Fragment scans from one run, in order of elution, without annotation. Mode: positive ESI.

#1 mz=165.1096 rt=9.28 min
strong (>30%): 124.0858
medium (5-30%): 84.0404 123.0904 134.0957 148.0888

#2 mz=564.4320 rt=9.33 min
strong (>30%): 282.2790 299.3062 310.3118
medium (5-30%): 281.2965 283.2855 309.3260 311.3152 327.3362 328.3408 561.3257 564.4336
weak (<5%): 300.3032 312.3177 547.5482 562.3199

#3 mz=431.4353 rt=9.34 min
strong (>30%): 429.2855 431.4350
medium (5-30%): 98.9823 116.9941 120.9349 123.0904 131.0760 134.0244 165.0878 167.0645 173.1281 185.8866 191.1110 213.0563 221.1142 232.9796 238.0938 238.1341 287.1184 328.7960 336.3622 346.0266 368.9738 387.2455 404.4051 415.3484
weak (<5%): 135.0820 193.0865

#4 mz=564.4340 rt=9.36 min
strong (>30%): 282.2798 310.3091
medium (5-30%): 281.2947 283.2816 299.3087 309.3256 311.3138 327.3352 561.3228 564.4329
weak (<5%): 95.0845 117.0931 245.1032 284.2905 294.8181 312.3300 371.7820 515.3235 561.4056 562.2463 562.3221 562.5359

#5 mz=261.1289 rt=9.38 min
strong (>30%): 261.1305
medium (5-30%): 204.1290
weak (<5%): 158.9992 176.0640 244.1271 259.2898

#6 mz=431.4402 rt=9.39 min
strong (>30%): 98.9827 431.4346
medium (5-30%): 87.0257 122.0830 127.0381 135.0948 151.0737 161.0979 168.0574 189.2218 203.0763 207.1823 405.1862 429.2780
weak (<5%): 123.0924 165.0516 168.0370 190.8978 357.2273 369.2118 389.2381 429.3760

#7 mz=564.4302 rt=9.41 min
strong (>30%): 282.2793 310.3099 564.4275
medium (5-30%): 281.2975 283.2811 299.3078 300.2913 309.3267 311.3159 327.3373 328.3442 561.3251 561.3906 561.5251 562.3253 562.3983 562.5519
weak (<5%): 80.9482 90.9752 209.1295 253.2895 284.2859 327.2910 328.0788 352.8034 399.1338 562.6020 562.8642

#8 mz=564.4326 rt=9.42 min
strong (>30%): 282.2803 310.3100 564.4324
medium (5-30%): 283.2797 284.2887 299.3090 300.2874 300.3090 309.3246 311.3174 327.3372 561.3206 561.3995 562.3295 562.4847 562.5347
weak (<5%): 123.0534 132.1028 142.1560 281.1545 282.9346 291.2785 312.3180 399.1994 399.9067 519.9718 560.9050 562.5770

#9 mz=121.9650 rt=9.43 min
strong (>30%): 121.9635
medium (5-30%): 83.0583 111.0572

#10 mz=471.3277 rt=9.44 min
strong (>30%): 471.3335
medium (5-30%): 119.0718 123.1165 168.0347 247.1433 253.8758 293.2406 313.2703 369.1230 422.4290 452.4461 468.4255 468.5318 468.8134 469.0628 469.4237
weak (<5%): 150.0670 205.0762 236.0617 236.2079 237.2314 269.9265 273.0700 324.3877 366.2534 386.9851 428.9828 469.3171

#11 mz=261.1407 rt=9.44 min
strong (>30%): 107.9662 119.0856 178.0900 207.0875 217.1470 241.1323

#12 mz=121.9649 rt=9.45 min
strong (>30%): 82.0639 121.9641

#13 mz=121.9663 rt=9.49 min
strong (>30%): 121.9658
medium (5-30%): 105.0768

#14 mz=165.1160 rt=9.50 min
strong (>30%): 124.0872
medium (5-30%): 83.0585 84.0452 123.0794 125.0677 147.0764 147.0978 148.0853
weak (<5%): 142.9606

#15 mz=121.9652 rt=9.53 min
strong (>30%): 121.9652
medium (5-30%): 83.0570 105.0688

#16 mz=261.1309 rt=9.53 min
strong (>30%): 261.1294
medium (5-30%): 90.9607 147.0635 178.0791 259.1136 259.1610
weak (<5%): 243.0917

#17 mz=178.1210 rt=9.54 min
strong (>30%): 178.1230
medium (5-30%): 109.0771 119.0420 161.1071
weak (<5%): 122.0953

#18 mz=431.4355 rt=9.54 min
strong (>30%): 431.4383
medium (5-30%): 98.9835 123.0927 167.0686 168.0904 293.0317 339.2172 382.9653 415.2533 429.2983
weak (<5%): 109.1007 151.0732 164.0711 164.0999 209.1144 289.2529 369.2325 391.1085 429.2255 429.3910

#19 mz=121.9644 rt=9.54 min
strong (>30%): 121.9651
medium (5-30%): 83.0488 94.0431 106.0602

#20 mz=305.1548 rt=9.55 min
strong (>30%): 305.1568
medium (5-30%): 212.2343 303.1333
weak (<5%): 80.9455 104.0056 113.0580 124.0877 180.9155 188.1209 235.9255 257.0625 303.1881

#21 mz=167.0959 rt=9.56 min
strong (>30%): 124.0872
medium (5-30%): 84.0457 121.0793 125.0856 126.0936 149.0829 167.0982
weak (<5%): 126.1196 150.0788

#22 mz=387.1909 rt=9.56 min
strong (>30%): 341.1918 385.2582 385.2901
medium (5-30%): 188.0694 249.0836 259.0857 339.3529 371.2065

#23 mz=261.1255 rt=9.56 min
strong (>30%): 176.0666 190.0862 228.0157

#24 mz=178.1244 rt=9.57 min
strong (>30%): 178.1215
medium (5-30%): 119.0517 136.0850
weak (<5%): 122.0690 136.1107 137.0928 160.0976

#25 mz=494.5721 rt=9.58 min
strong (>30%): 97.0744 98.9855 101.0690 109.1002 145.1032 153.0004 158.9659 189.1599 198.9878 200.1356 203.1186 211.0329 249.0848 257.1332 270.3084 295.1038 333.1223 378.8224 412.3839 435.3483 450.9569 452.2687 456.9604 474.3802 475.0008 479.4277 492.4567 492.5488

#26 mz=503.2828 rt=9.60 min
strong (>30%): 501.3723 503.2836
medium (5-30%): 82.9439 109.0745 127.0757 165.9262 240.2313 266.2508 298.9329 305.2743 329.1929 333.3229 334.9622 349.1860 357.1667 379.4348 457.3134 457.9257 465.0112 476.8950 501.3398 501.4836 501.5173
weak (<5%): 98.9840 169.0330 178.8685 461.0359 500.5162

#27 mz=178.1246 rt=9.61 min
strong (>30%): 178.1254
medium (5-30%): 91.0555 94.0637 119.0484 121.0684 122.0824 151.1193 161.0980
weak (<5%): 159.9747 160.1088 160.1434

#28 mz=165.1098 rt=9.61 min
strong (>30%): 124.0875 165.1115
medium (5-30%): 83.0575 99.0444 125.0681 148.0845
weak (<5%): 81.0321 90.9737 108.0783 109.0407 137.0691 139.1178

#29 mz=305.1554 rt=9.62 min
strong (>30%): 305.1561
medium (5-30%): 91.0523 127.0706 140.0726 177.0728 212.2357 213.2506 303.1423
weak (<5%): 113.0588 134.0597 137.0706 151.0120 163.0975 258.0128 264.0308

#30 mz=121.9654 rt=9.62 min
strong (>30%): 82.0631 121.9628
medium (5-30%): 106.0716

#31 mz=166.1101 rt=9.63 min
strong (>30%): 124.0863
medium (5-30%): 125.0851 148.0880
weak (<5%): 151.0149

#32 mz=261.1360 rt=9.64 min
strong (>30%): 90.9800 122.0551 125.0812 158.0549 204.1161 206.1163 215.0952 242.1087 259.2822

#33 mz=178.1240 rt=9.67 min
strong (>30%): 178.1229
medium (5-30%): 91.0526 119.0483
weak (<5%): 137.0284 137.0999 150.0626 161.1045 164.1223

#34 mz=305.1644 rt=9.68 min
strong (>30%): 91.0539 97.0263 190.0401 212.2027 212.2359 213.2392 219.1199 235.8632 244.1512 257.0974 284.9966

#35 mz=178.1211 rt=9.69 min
strong (>30%): 178.1236
medium (5-30%): 119.0501
weak (<5%): 109.0678 118.0493 123.0536 134.9456 148.0854

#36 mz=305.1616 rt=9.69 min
strong (>30%): 91.0550 96.9812 212.2394
medium (5-30%): 113.0573 145.1210 170.0324 189.9975 190.0170 262.1303 272.0578 303.3160

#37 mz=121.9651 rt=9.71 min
strong (>30%): 121.9659
medium (5-30%): 103.0560 103.9535

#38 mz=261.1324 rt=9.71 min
strong (>30%): 261.1296
medium (5-30%): 175.0583 240.0547 259.2937
weak (<5%): 124.0844 138.1081 187.8671 204.0797 218.1380

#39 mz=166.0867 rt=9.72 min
strong (>30%): 124.0863
medium (5-30%): 125.0724 125.0899 148.0883
weak (<5%): 81.0417 83.0574 84.0431 113.0667 123.0886

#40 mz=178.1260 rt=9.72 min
strong (>30%): 119.0481 121.0459 137.0945
medium (5-30%): 119.0287

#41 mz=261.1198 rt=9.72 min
strong (>30%): 122.0010 134.0458 151.0870 158.0679 189.0720 206.0639 207.1322 217.1008 217.1586

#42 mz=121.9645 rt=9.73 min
strong (>30%): 121.9653
medium (5-30%): 98.9453

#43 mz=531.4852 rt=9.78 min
strong (>30%): 531.4892
medium (5-30%): 487.7577 529.5546
weak (<5%): 101.0717 174.0368 182.0803 205.1065 257.2574 306.3015 317.2457 330.1604 332.8016 333.3185 359.3438 363.3541 366.0855 437.1881 472.8754 512.3117 513.3316 528.5528 528.9404 529.2706 529.2991 529.3638 529.5086

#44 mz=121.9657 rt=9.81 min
strong (>30%): 121.9657
medium (5-30%): 105.0765

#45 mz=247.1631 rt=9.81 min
strong (>30%): 124.0860
medium (5-30%): 125.0883 137.1111 148.0878 189.1194 206.1427 247.1628
weak (<5%): 88.0768 106.9968 163.0964 165.1122 175.1228 207.1400

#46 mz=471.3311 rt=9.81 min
strong (>30%): 471.3318
medium (5-30%): 85.1015 95.0855 104.0565 257.0977 373.3776 452.4678 464.2531 468.3504 468.4337 468.5353 469.3285 469.4550
weak (<5%): 270.1443 281.1378 468.2605

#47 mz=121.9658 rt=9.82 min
strong (>30%): 121.9646
medium (5-30%): 82.0639 83.0565 93.0679 103.9545 105.0709

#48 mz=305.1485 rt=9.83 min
strong (>30%): 90.9752 91.0524 190.0219 212.2399 303.1057 303.1648 303.2019

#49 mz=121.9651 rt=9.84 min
strong (>30%): 121.9658
weak (<5%): 103.9522

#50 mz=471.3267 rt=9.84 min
strong (>30%): 471.3298
medium (5-30%): 121.1023 147.1172 175.1361 190.1567 209.8783 239.1429 255.9963 264.2605 274.0958 341.0203 410.2080 433.4374 449.2104 452.4539 467.8165 468.3537 468.3853 469.3146 469.4445
weak (<5%): 453.4548 457.4527 468.2108

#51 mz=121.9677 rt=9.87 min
strong (>30%): 121.9664
medium (5-30%): 103.9516
weak (<5%): 83.0585

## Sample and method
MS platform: maXis
Study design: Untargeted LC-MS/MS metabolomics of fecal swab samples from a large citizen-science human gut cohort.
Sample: run type: blank
Title: AmericanGut3K dataset
MassIVE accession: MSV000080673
